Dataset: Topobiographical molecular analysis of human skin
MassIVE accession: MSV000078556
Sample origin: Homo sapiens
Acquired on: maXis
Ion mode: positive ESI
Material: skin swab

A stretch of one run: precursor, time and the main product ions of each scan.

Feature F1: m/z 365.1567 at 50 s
m/z  RA
147.1131  807
285.9790  999
330.1528  768
331.1216  807

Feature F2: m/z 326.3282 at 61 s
m/z  RA
109.1003  81
111.1165  78
131.1109  71
145.1205  81
157.0863  91
157.1212  74
167.1706  78
193.2090  71
194.0998  78
201.1835  84
223.1995  95
259.9707  71
267.2693  101
268.2711  98
285.2798  999
286.2798  257
303.2900  159
304.2874  111

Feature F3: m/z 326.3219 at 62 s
m/z  RA
103.0749  153
109.0993  66
111.1208  66
131.1122  81
150.0454  58
151.1091  69
153.0509  63
153.1641  58
155.1710  55
174.1360  58
243.2306  58
247.2469  66
249.2603  121
267.2663  115
285.2795  999
285.3573  63
286.2809  187
303.2903  386

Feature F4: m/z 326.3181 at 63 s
m/z  RA
98.1007  83
109.1029  80
113.1313  133
115.0702  70
131.1109  67
135.1158  137
149.0607  70
171.1423  80
179.1751  113
188.9247  73
209.1960  67
249.2537  70
267.2668  190
268.3330  80
285.0451  83
285.2794  999
286.2828  206
303.2893  236

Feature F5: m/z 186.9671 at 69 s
m/z  RA
91.0535  69
101.0408  72
105.9350  60
108.0573  83
115.0546  262
116.0574  92
117.0577  265
118.0646  245
126.0879  101
142.0649  101
143.0708  245
144.0811  206
146.0603  999
146.9565  60
147.0631  176
155.9696  66
170.0628  66
185.1291  78

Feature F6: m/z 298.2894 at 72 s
m/z  RA
95.1032  83
109.1042  136
111.0810  93
120.0799  70
125.1342  76
143.1112  73
149.1360  76
151.1484  70
169.1558  76
229.0651  76
234.9886  90
237.2271  76
239.2383  216
240.2409  73
257.2461  999
258.2507  345
275.2575  368
276.2548  80

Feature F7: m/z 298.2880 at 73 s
m/z  RA
97.0990  54
103.0854  74
123.1163  87
139.1457  51
145.1179  51
151.0944  51
173.1525  72
210.9102  49
211.0402  51
223.1341  64
240.2368  74
241.2502  56
257.2462  999
258.2516  236
259.2531  54
265.1767  51
275.2597  157
276.2593  90

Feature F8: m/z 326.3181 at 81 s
m/z  RA
109.0972  112
113.0974  69
125.0919  66
127.1460  73
132.0459  66
136.1206  76
138.1391  69
141.1628  92
151.1506  69
187.1723  99
199.1653  86
206.1958  66
229.2186  76
245.8982  79
267.2675  267
285.2791  999
286.2802  250
303.2881  155

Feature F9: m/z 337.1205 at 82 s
m/z  RA
98.9097  791
188.0757  999
221.0985  957
257.2530  833
313.8923  833
335.2205  583

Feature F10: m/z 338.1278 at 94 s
m/z  RA
105.0690  675
132.0778  475
142.9637  475
183.0995  999
234.0721  575
239.2343  350
239.2655  725
257.2561  475
303.1230  549

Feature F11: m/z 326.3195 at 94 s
m/z  RA
109.1013  84
129.1219  55
132.0573  61
137.1300  87
139.1105  53
153.1286  58
153.1615  63
167.1397  61
177.1634  61
189.0175  63
240.1304  53
262.1839  61
267.2665  190
268.2677  142
285.2785  999
286.2794  314
303.2893  163
304.2953  79

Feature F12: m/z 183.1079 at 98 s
m/z  RA
97.9677  340
117.9803  439
121.0689  480
123.0435  400
124.0444  340
135.0579  500
141.9584  759
149.0485  420
154.0708  420
159.9688  400
163.1236  420
165.0881  719
169.0549  460
181.0831  999

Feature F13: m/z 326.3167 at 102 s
m/z  RA
100.0818  77
115.0745  80
117.0916  90
123.1144  77
152.0760  90
165.1614  80
167.1449  67
181.1639  77
186.0906  84
210.1948  84
244.0405  80
244.9856  74
267.2683  109
268.2756  129
285.2778  999
286.2798  299
287.3085  71
303.2910  129

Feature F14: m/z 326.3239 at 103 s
m/z  RA
103.0764  128
109.1013  68
111.1166  65
121.0996  65
129.0888  75
137.1269  65
141.1203  87
149.1287  65
177.1662  118
193.1979  81
249.2558  78
265.2383  65
267.2687  159
285.2789  999
286.2828  342
287.2816  93
303.2846  171
304.2986  106

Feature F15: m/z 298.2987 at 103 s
m/z  RA
103.0733  133
107.0840  65
109.0978  65
115.0745  71
130.9789  71
131.0813  74
132.8995  74
149.1311  65
187.1729  121
239.2359  109
240.2401  127
257.2478  999
258.2466  295
259.2517  121
262.0971  68
275.2603  310
276.2576  81
283.0614  71

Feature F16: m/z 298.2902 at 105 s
m/z  RA
123.1185  75
128.0376  51
131.1018  54
145.1185  56
173.1555  51
187.1657  48
201.1878  51
209.1182  56
209.9499  54
226.9517  56
239.2361  185
247.2282  56
253.2540  54
257.2474  999
258.2522  271
259.2540  64
275.2585  247
283.1183  51

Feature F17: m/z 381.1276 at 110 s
m/z  RA
113.0700  67
127.0901  95
132.0437  67
143.1160  81
146.0565  71
147.1928  92
199.0644  102
200.0688  88
202.0474  999
203.0505  106
221.0809  99
225.1068  71
230.9740  67
277.1321  81
289.1651  85
339.0737  71
340.1105  81
365.8803  67

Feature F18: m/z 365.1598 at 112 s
m/z  RA
110.0609  730
220.1154  769
239.8782  769
243.0971  807
323.2641  999
363.1323  999
363.1646  576

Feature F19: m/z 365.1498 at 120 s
m/z  RA
113.0996  645
119.0408  645
156.0738  645
160.0782  773
165.0899  645
183.0708  742
209.0837  677
223.1579  838
243.0952  999
300.9775  612
303.1336  709
345.2482  612
363.1548  612

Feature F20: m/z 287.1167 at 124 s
m/z  RA
101.0588  313
117.0923  611
130.0499  343
131.1029  343
132.9682  373
151.0485  432
155.0646  298
161.0229  343
169.0608  328
171.0972  522
172.1009  283
186.0012  343
211.1298  418
243.1935  403
244.0499  328
268.1930  313
270.0743  999
285.2750  820

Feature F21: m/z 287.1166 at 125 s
m/z  RA
102.0525  232
107.0851  283
114.0849  232
117.0945  212
123.0521  464
130.0658  242
135.1227  242
139.0437  212
144.0045  212
153.1321  272
159.0424  222
163.1440  283
169.0548  575
173.1509  222
196.1745  232
269.0976  323
270.0746  999
285.2809  434

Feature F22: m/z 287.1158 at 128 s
m/z  RA
95.0840  361
97.0619  265
116.0620  313
117.0909  289
121.0975  289
123.0528  698
143.1171  349
152.0314  506
160.9928  301
171.0994  349
187.1718  325
201.1824  277
229.2099  289
230.1530  337
259.0693  313
270.0712  999
271.0726  602
285.2769  735

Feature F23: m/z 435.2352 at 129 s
m/z  RA
146.0373  53
171.0931  61
185.0697  53
199.0309  66
207.0632  53
257.0524  58
287.1018  999
287.1404  53
288.1030  252
289.1158  47
335.0261  55
394.1409  53
397.3366  53
423.7102  66

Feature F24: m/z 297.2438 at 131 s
m/z  RA
117.0899  532
131.1069  252
133.0837  407
149.1168  999
150.1232  229
165.1742  72
167.0704  72
169.0576  80
177.1102  229
195.1184  160
225.0867  77
226.0943  137
239.2371  172
256.0205  72
257.2477  616
258.2490  106
275.2589  140
283.1757  487

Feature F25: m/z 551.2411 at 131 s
m/z  RA
127.9837  54
136.9616  57
149.0656  59
151.0480  57
265.1153  54
275.0410  52
275.0970  57
278.1193  52
287.1002  999
287.1469  106
288.1022  281
308.0270  52
311.0878  59
317.0333  62
481.2298  57
498.2386  54
510.5712  57
523.1545  69

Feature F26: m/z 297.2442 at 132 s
m/z  RA
97.0658  70
103.0734  102
117.0906  315
118.0927  67
131.1058  271
133.0847  390
149.1168  999
150.1168  175
177.1150  178
195.1244  70
239.1522  82
239.2320  87
257.2478  475
258.2523  131
259.2405  70
263.0670  79
275.2611  102
283.1753  620

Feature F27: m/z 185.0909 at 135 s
m/z  RA
105.9309  64
109.0661  84
110.0349  239
111.0436  102
119.0886  64
123.0811  76
125.0597  422
126.0626  73
127.0990  73
139.0410  105
141.9579  154
151.0847  73
153.0540  999
154.0616  396
155.0657  90
165.0899  87
170.0560  117
171.0644  140

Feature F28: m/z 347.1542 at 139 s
m/z  RA
95.0096  74
98.9751  69
110.0337  88
111.0437  102
125.0603  234
139.0384  198
153.0544  168
154.0625  129
155.0324  94
165.0260  66
185.0810  999
186.0825  157
187.1122  88
268.0986  66
275.1015  88
276.1137  72
307.8457  74
330.1565  69

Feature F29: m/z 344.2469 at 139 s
m/z  RA
105.0338  132
131.0684  57
133.0856  412
149.0542  70
153.0556  136
154.0629  59
163.0741  396
164.0776  79
177.1127  335
183.0762  60
185.0805  561
195.1233  57
215.0993  71
221.1384  143
283.1717  193
284.1726  57
327.2019  999
328.2069  230

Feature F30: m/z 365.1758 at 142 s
m/z  RA
120.0735  428
127.1259  408
144.1119  428
207.1163  449
216.1045  428
220.0327  551
269.1152  387
303.9685  428
323.0924  449
363.1644  999

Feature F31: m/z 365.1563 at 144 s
m/z  RA
116.1070  928
124.0845  785
131.0859  678
139.0497  999
152.0614  856
215.0653  785
226.1200  785
247.0533  963
264.1258  749
265.1109  500
285.2870  678
301.1536  821
323.1543  642
326.0475  678
327.1398  749
349.2051  749

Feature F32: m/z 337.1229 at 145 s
m/z  RA
108.0097  825
115.0873  869
146.0685  999
163.0602  869
164.0671  695
181.0107  825
200.0896  825
214.1071  869
224.1332  999
257.0841  956
282.0622  999
303.1822  956
304.1626  825
318.1371  869
335.1775  999

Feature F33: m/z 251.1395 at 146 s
m/z  RA
145.0351  737
164.0697  452
174.1072  452
177.0535  999
199.0700  476
223.0659  452

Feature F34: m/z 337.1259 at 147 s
m/z  RA
107.9704  644
115.0872  999
119.0842  677
121.0361  709
132.9659  612
133.1012  709
135.0464  709
160.1134  806
162.0554  677
164.0703  644
191.1198  644
205.1238  677
245.0820  644
281.1363  677
284.9879  644
302.0787  612

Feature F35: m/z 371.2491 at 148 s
m/z  RA
131.0715  63
133.0858  999
134.0878  41
177.1114  595
178.1164  53
189.1269  41
221.1399  189
222.1426  66
283.1745  137
327.2011  210
328.1999  54

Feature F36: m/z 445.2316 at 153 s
m/z  RA
119.0821  68
187.1118  46
193.0854  92
199.1095  58
201.1236  48
217.1218  56
218.1277  42
247.1322  205
265.1438  999
266.1467  236

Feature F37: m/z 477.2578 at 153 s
m/z  RA
129.1130  656
141.1676  713
149.0996  770
163.0780  656
178.9999  571
204.1115  656
233.0726  542
251.1260  542
265.1120  999
314.1425  628
397.0866  599
457.2945  542

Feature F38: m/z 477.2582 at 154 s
m/z  RA
98.0319  482
115.0379  999
133.0498  357
136.0743  392
147.9899  375
149.0572  660
157.0665  392
205.9848  357
211.0692  357
225.0539  357
233.0818  410
241.0651  428
245.1258  535
250.0781  375
275.1190  392
276.0939  392
295.1062  660
357.0882  446

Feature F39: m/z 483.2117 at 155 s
m/z  RA
96.0791  487
131.0563  512
132.0780  487
133.0508  487
134.0457  640
137.0571  999
141.1110  487
155.0869  512
158.1147  512
199.0701  589
245.1289  615
270.1044  538
277.1057  512
289.0705  538
421.1643  615
429.9864  615
451.2013  512
457.7326  512

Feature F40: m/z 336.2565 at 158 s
m/z  RA
95.0878  190
105.0610  190
119.0865  200
137.0990  219
149.0584  390
167.0757  228
183.0925  190
199.1320  495
206.0933  219
217.1432  999
218.1474  143
247.0314  209
264.0708  219
293.0322  257
296.0519  181
297.0653  200
334.2004  200

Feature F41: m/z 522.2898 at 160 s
m/z  RA
115.0532  677
122.8452  677
181.0509  709
185.1589  612
191.0843  645
207.1020  999
213.0445  580
239.0751  645
253.1466  612
258.1053  645
262.0908  612
317.1415  645
321.1290  677
337.1087  709
389.2616  935
394.1526  645
438.2296  806
505.1188  677

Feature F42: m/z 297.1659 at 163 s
m/z  RA
105.0324  120
107.0491  129
131.0491  138
132.0535  114
199.0706  138
211.0748  999
212.0791  153
213.0882  108
219.0802  120
225.0905  272
237.0933  236
241.0850  174
242.0923  117
257.2465  497
258.0827  159
258.2505  114
279.1367  742
280.1417  180

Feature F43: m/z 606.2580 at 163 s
m/z  RA
127.0542  333
181.0535  290
215.0710  319
223.0659  290
225.0896  319
249.1105  492
267.1574  739
274.0494  304
279.1360  507
281.0446  304
295.1492  333
315.1617  304
325.0823  290
365.1368  999
413.2332  391
448.9277  319
522.1772  319
534.1619  376

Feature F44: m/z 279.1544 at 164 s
m/z  RA
107.0489  251
115.0545  239
127.0533  239
131.0466  380
145.0503  208
190.0795  239
199.0759  294
211.0748  999
212.0824  178
225.0928  435
231.1037  172
233.1331  208
237.0893  576
238.0943  227
249.0773  282
258.0812  263
263.1214  215
277.1131  165

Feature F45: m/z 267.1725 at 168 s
m/z  RA
91.0562  870
127.0698  677
128.0555  612
129.0541  773
139.1081  741
145.1016  644
171.0642  612
178.1200  709
191.1005  677
198.0752  741
218.0904  838
219.0998  644
221.1102  773
249.1122  999
249.1430  483
265.1023  612
265.1343  999

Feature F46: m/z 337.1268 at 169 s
m/z  RA
166.0721  799
199.1371  839
213.1218  999
220.0915  759
232.0628  799
258.1050  959
281.1411  878
289.1411  799
335.2088  878

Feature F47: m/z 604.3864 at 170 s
m/z  RA
133.0851  65
167.0691  70
177.1104  102
199.0950  73
261.1290  89
287.1533  60
291.1188  73
297.0237  63
300.1465  63
305.1596  83
329.0804  63
405.1862  159
406.1831  89
423.1982  73
437.2366  78
587.3290  999
588.3293  300
589.3211  89

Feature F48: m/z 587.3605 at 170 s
m/z  RA
99.0417  454
111.0427  654
125.0585  618
133.0838  999
155.0705  799
197.0709  472
199.0965  672
221.1368  636
239.1497  781
243.1164  563
261.1386  527
305.1573  890
331.1834  454
349.1889  781
393.2152  817
437.2483  472
470.0686  454
499.2705  636

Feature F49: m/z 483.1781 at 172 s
m/z  RA
110.0357  105
121.0317  131
125.0600  134
126.0275  84
137.0562  119
138.0316  93
151.0377  93
153.0554  108
169.0497  84
181.0490  999
182.0517  140
203.0724  79
255.1589  84
325.0861  105
342.0894  87
343.1069  99
344.1026  93
346.9753  87

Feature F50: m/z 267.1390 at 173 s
m/z  RA
97.1030  118
106.0700  90
115.0539  150
116.0592  126
128.0593  99
134.0963  161
161.1046  82
162.0893  148
173.0568  123
187.0766  219
189.0955  90
219.1034  181
221.1231  79
225.1213  123
249.1125  999
250.1163  181
250.1514  104
265.1381  211

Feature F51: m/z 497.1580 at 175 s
m/z  RA
125.0608  50
138.0326  68
140.0471  83
153.0532  62
155.0682  42
181.0493  999
182.0534  177
199.0600  192
325.0918  235
343.1016  282
344.1095  68

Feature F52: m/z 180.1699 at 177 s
m/z  RA
89.0601  45
101.0969  149
107.0701  571
110.0488  55
113.0261  59
119.0526  60
126.0434  78
141.0667  51
145.0160  77
154.0753  372
157.0538  69
163.0277  83
163.1327  999
164.1353  168
175.0646  78

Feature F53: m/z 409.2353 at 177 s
m/z  RA
113.0286  74
129.0204  70
131.0377  83
147.0341  54
149.0485  74
157.0526  77
165.0208  56
165.0437  92
168.0611  54
172.0615  54
175.0643  67
237.0972  61
247.0862  999
248.0383  45
248.0904  101
264.0995  67
265.0949  140
363.2046  115

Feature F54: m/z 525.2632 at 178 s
m/z  RA
105.0699  96
122.0374  136
131.0493  133
132.0542  93
137.0601  999
138.0634  129
163.0752  123
181.0487  289
203.1087  113
295.1331  345
327.1576  873
328.1615  239
343.1004  103
345.1732  179
365.1336  385
366.1367  93
447.1556  90
473.1859  90

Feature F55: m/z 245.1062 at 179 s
m/z  RA
115.0540  305
141.0526  66
141.0896  41
142.0648  76
170.0594  999
171.0652  104
171.1024  62
185.1154  55
189.1140  88
211.1296  43
219.0904  73
237.1005  57
243.0680  52

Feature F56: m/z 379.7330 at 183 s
m/z  RA
120.0799  67
133.0847  74
167.0712  97
230.1136  74
251.1427  63
303.1384  65
318.1664  88
360.1638  63
360.2072  231
360.7045  154
368.7196  263
369.1807  65
369.2227  156
371.1976  999
371.6981  252
372.2015  97
377.2357  90
378.1758  101

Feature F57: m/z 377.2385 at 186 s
m/z  RA
97.0990  70
125.0964  61
135.0810  64
149.0573  58
150.0665  93
169.9531  76
171.1015  644
172.1049  160
189.1124  999
189.1733  79
208.0986  61
219.1163  61
233.1270  58
248.1404  300
317.1729  73
320.0048  67
350.1898  67
375.1784  96

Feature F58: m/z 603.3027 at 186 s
m/z  RA
182.0553  43
191.0413  45
209.0500  118
227.0588  202
245.0696  254
246.0739  69
261.1707  43
263.0789  123
367.1817  43
415.1629  999
416.1627  188
417.1687  100
433.1737  73
500.2105  43
554.2853  41
594.6450  66
600.3196  45

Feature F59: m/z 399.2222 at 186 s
m/z  RA
119.0863  73
123.0413  61
141.1084  85
152.0489  67
173.0671  61
211.0943  999
212.0982  133
223.0806  64
235.1348  64
237.1176  70
265.1377  64
283.1180  97
286.1485  76
321.1474  79
380.2139  67
383.1661  124
384.1676  76
397.1676  76

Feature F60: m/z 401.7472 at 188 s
m/z  RA
133.0851  214
185.1126  105
230.1165  103
239.0840  118
241.1369  83
252.1234  109
263.1520  90
274.1390  83
349.1811  116
382.2206  282
382.7197  135
390.7329  276
391.1936  130
391.2337  415
393.2115  999
393.7113  344
394.2110  116
399.7444  107

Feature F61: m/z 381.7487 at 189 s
m/z  RA
133.0847  140
161.0682  95
188.1031  88
219.1192  85
231.1158  85
232.1326  91
277.0615  101
277.0944  118
340.2056  91
362.1739  91
362.2217  356
362.7206  248
363.2264  118
370.7357  620
373.2142  999
373.7132  349
374.2211  127
379.2403  137

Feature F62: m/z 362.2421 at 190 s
m/z  RA
102.0685  156
105.0329  424
122.1036  172
133.0847  172
155.0998  140
163.0755  999
164.0754  193
177.1139  279
199.1223  156
219.1810  134
221.1027  140
221.1405  226
233.9991  134
243.1498  172
255.1208  145
274.1249  150
326.2414  150
343.1700  188

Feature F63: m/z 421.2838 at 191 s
m/z  RA
132.1167  78
133.0839  123
150.0746  78
185.1172  123
186.0959  78
262.8346  94
296.1465  94
393.2212  116
404.2312  482
404.7340  259
405.4497  84
408.8998  94
412.7433  963
413.2462  249
413.7465  136
415.2237  999
415.4711  87
415.7234  378

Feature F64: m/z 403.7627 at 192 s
m/z  RA
177.1088  157
188.1044  127
191.1389  80
208.0985  89
232.1304  107
265.1616  104
269.1376  89
283.1881  77
335.1782  86
381.2223  83
384.2355  190
384.7318  119
392.7465  323
393.2460  110
395.2257  999
395.7282  154
396.2278  125
401.1971  110

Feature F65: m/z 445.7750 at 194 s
m/z  RA
99.0461  107
133.0859  293
164.0744  119
177.1101  143
296.1547  123
307.1719  115
351.1947  115
393.2168  135
426.7475  178
434.7585  214
435.2643  531
435.7537  143
436.2663  139
437.2354  999
437.7383  369
443.2721  218
443.7742  135
444.2300  182

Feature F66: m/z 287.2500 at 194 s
m/z  RA
101.0627  44
105.0364  46
107.0868  48
113.0593  55
127.1096  44
155.1139  51
184.1693  999
185.1741  86
187.1742  46
221.0392  48
227.1239  51
229.1402  46
230.1707  44
231.1490  46
236.1633  55
244.9251  44
248.1573  55
285.2748  221

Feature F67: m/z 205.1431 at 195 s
m/z  RA
105.0323  263
105.0710  302
125.0185  250
144.0402  276
159.0007  355
162.0081  276
178.1198  999
185.1180  250
196.1275  197

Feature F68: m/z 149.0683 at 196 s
m/z  RA
105.0334  999
106.0351  138
114.9677  127
145.0728  138

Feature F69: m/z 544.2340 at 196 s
m/z  RA
99.0402  101
133.0818  139
135.0741  113
137.0934  165
154.0633  176
177.1093  120
181.0494  999
185.0819  503
197.0440  116
199.0583  244
243.1198  199
337.1037  571
338.1028  116
343.1048  409
360.1923  105
365.1330  120
511.0064  98
542.2700  98

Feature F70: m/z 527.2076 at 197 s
m/z  RA
135.0463  90
140.0499  73
153.0510  94
154.0641  73
155.0654  76
161.0958  73
181.0497  999
182.0541  257
185.0820  219
186.0822  104
199.0592  222
260.0441  87
269.2486  73
325.0900  316
342.2400  76
343.1009  73
424.2456  76
482.2483  80

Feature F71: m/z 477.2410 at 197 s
m/z  RA
189.0672  85
191.0843  103
199.0769  130
210.0694  75
211.0743  201
219.0802  135
223.0742  142
233.0964  76
237.0914  88
238.0979  84
251.1091  105
279.1376  668
280.1408  120
297.1489  999
298.1506  319
299.1262  187
300.1315  85
345.1449  78

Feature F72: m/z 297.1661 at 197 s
m/z  RA
99.0788  143
128.0600  140
133.0666  196
152.0650  153
180.0995  130
190.0761  180
211.0741  366
218.0712  160
223.0741  609
224.0818  156
225.0913  150
237.0906  443
251.1076  210
257.2486  273
261.1219  173
267.0870  200
279.1374  999
280.1408  290

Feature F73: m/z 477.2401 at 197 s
m/z  RA
197.0592  48
199.0782  70
211.0734  122
215.0874  67
219.0785  67
223.0726  96
225.0893  68
237.0912  159
251.1035  90
252.1089  56
279.1377  678
280.1407  176
281.1163  89
297.1489  999
298.1505  255
299.1241  136
315.1594  108
405.1678  54

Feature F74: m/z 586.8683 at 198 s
m/z  RA
133.0851  207
200.1511  163
219.1205  232
243.1187  176
261.1280  364
349.1827  214
565.2751  226
567.8320  239
575.8431  540
576.3450  622
576.8417  214
577.3469  195
578.3209  999
578.8208  766
579.3229  346
584.3556  383
584.8604  333
585.3593  232
